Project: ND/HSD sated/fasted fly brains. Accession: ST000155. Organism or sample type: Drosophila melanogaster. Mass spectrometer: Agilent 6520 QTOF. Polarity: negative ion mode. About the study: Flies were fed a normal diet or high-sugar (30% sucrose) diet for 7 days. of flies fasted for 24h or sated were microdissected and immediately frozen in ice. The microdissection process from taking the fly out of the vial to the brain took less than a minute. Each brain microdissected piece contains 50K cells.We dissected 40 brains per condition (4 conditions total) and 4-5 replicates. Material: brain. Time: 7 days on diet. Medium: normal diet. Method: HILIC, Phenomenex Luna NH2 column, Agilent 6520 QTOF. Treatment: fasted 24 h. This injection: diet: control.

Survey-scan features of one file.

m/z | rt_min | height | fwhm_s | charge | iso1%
59.047 | 11.37 | 2.1e4 | 38 | - | -
345.057 | 11.37 | 7.7e3 | 26 | - | -
386.983 | 11.37 | 5.2e3 | 28 | - | -
321.014 | 11.37 | 3.9e3 | 32 | - | -
119.075 | 11.37 | 3.5e3 | 47 | - | -
181.051 | 11.37 | 2.9e3 | 29 | - | -
345.013 | 11.39 | 7.8e3 | 13 | - | -
304.939 | 11.39 | 5.0e3 | 12 | - | -
263.011 | 11.39 | 3.1e3 | 15 | - | -
305.066 | 11.44 | 1.4e4 | 36 | 1 | 10
468.983 | 11.44 | 3.5e3 | 28 | - | -
550.980 | 11.44 | 2.8e3 | 22 | - | -
154.103 | 11.46 | 1.2e4 | 25 | - | -
427.057 | 11.46 | 3.8e3 | 22 | - | -
232.967 | 11.46 | 2.6e3 | 17 | - | -
387.066 | 11.47 | 1.2e4 | 33 | 1 | 15
362.939 | 11.47 | 2.9e3 | 32 | - | -
444.939 | 11.47 | 2.6e3 | 25 | - | -
345.014 | 11.52 | 6.5e3 | 16 | - | -
410.985 | 11.52 | 4.5e3 | 10 | - | -
320.970 | 11.52 | 4.3e3 | 16 | - | -
362.896 | 11.52 | 3.2e3 | 16 | - | -
403.016 | 11.54 | 3.5e3 | 28 | - | -
141.015 | 11.56 | 1.0e5 | 16 | - | -
59.014 | 11.56 | 2.0e4 | 16 | - | -
116.971 | 11.56 | 1.7e4 | 16 | - | -
305.021 | 11.56 | 1.4e4 | 16 | - | -
223.018 | 11.56 | 8.3e3 | 16 | - | -
118.968 | 11.56 | 7.5e3 | 16 | - | -
444.981 | 11.56 | 4.1e3 | 16 | - | -
256.849 | 11.56 | 3.6e3 | 16 | - | -
119.035 | 11.56 | 3.2e3 | 16 | - | -
526.982 | 11.56 | 2.8e3 | 16 | - | -
296.924 | 11.56 | 2.7e3 | 16 | - | -
280.893 | 11.56 | 2.7e3 | 16 | - | -
223.063 | 11.57 | 8.3e3 | 32 | - | -
469.065 | 11.57 | 5.4e3 | 30 | - | -
445.021 | 11.57 | 4.6e3 | 33 | 1 | 12
258.891 | 11.57 | 3.5e3 | 32 | - | -
280.939 | 11.57 | 3.1e3 | 30 | - | -
527.017 | 11.57 | 2.6e3 | 28 | - | -
365.020 | 11.57 | 2.6e3 | 25 | - | -
363.023 | 11.59 | 7.1e3 | 35 | - | -
338.978 | 11.59 | 3.9e3 | 35 | - | -
420.978 | 11.59 | 2.7e3 | 31 | - | -
362.979 | 11.61 | 7.2e3 | 16 | - | -
338.934 | 11.61 | 3.8e3 | 16 | - | -
258.846 | 11.61 | 3.2e3 | 16 | - | -
316.849 | 11.64 | 2.7e3 | 31 | - | -
550.674 | 11.64 | 2.6e3 | 25 | - | -
548.640 | 11.66 | 2.7e3 | 16 | - | -
364.977 | 11.66 | 2.6e3 | 16 | - | -
117.012 | 11.67 | 1.8e4 | 45 | 1 | 4
281.021 | 11.67 | 4.5e3 | 38 | - | -
256.894 | 11.67 | 3.3e3 | 39 | - | -
250.878 | 11.69 | 2.8e3 | 32 | - | -
340.976 | 11.69 | 2.6e3 | 40 | - | -
522.318 | 11.74 | 2.7e3 | 15 | 1 | 34
723.507 | 11.77 | 3.5e3 | 17 | 2 | 78
806.002 | 11.79 | 1.3e4 | 47 | 1 | 16
1040.041 | 11.87 | 3.3e4 | 4 | 1 | 27
955.974 | 11.87 | 2.8e4 | 4 | 1 | 20
999.922 | 11.87 | 1.5e4 | 4 | 1 | 21
966.003 | 11.87 | 1.5e4 | 4 | 1 | 63
982.997 | 11.87 | 1.1e4 | 4 | - | -
738.483 | 11.89 | 2.7e3 | 16 | - | -
520.303 | 11.92 | 4.2e3 | 14 | 1 | 29
970.298 | 11.92 | 2.7e3 | 31 | 1 | 37
152.925 | 11.96 | 6.5e3 | 24 | - | -
678.531 | 11.96 | 4.6e3 | 16 | - | -
790.448 | 11.96 | 3.0e3 | 21 | - | -
556.631 | 11.96 | 2.8e3 | 18 | - | -
734.490 | 11.96 | 2.7e3 | 21 | - | -
794.440 | 11.99 | 8.7e3 | 19 | 1 | 21
210.885 | 11.99 | 4.4e3 | 24 | - | -
676.534 | 11.99 | 4.2e3 | 18 | 1 | 39
566.617 | 11.99 | 2.6e3 | 16 | - | -
792.443 | 12.02 | 6.5e3 | 18 | - | -
620.577 | 12.02 | 6.2e3 | 16 | - | -
150.928 | 12.02 | 6.1e3 | 24 | - | -
506.663 | 12.02 | 4.3e3 | 15 | - | -
498.675 | 12.02 | 2.9e3 | 19 | - | -
442.675 | 12.06 | 1.0e4 | 18 | - | -
504.628 | 12.09 | 1.0e4 | 12 | - | -
94.925 | 12.09 | 9.2e3 | 13 | - | -
558.593 | 12.09 | 8.9e3 | 13 | - | -
564.584 | 12.09 | 6.2e3 | 13 | - | -
790.428 | 12.09 | 2.9e3 | 12 | - | -
208.844 | 12.11 | 4.0e3 | 12 | - | -
518.251 | 12.11 | 2.7e3 | 8 | - | -
324.762 | 12.12 | 4.8e3 | 12 | - | -
440.679 | 12.12 | 4.1e3 | 17 | - | -
736.464 | 12.12 | 3.3e3 | 13 | 1 | 36
448.667 | 12.12 | 3.0e3 | 17 | - | -
566.582 | 12.12 | 2.6e3 | 12 | - | -
212.838 | 12.12 | 2.6e3 | 12 | - | -
270.796 | 12.16 | 2.2e4 | 12 | - | -
266.802 | 12.16 | 2.0e4 | 13 | - | -
328.755 | 12.16 | 7.8e3 | 12 | - | -
446.670 | 12.16 | 7.5e3 | 17 | - | -
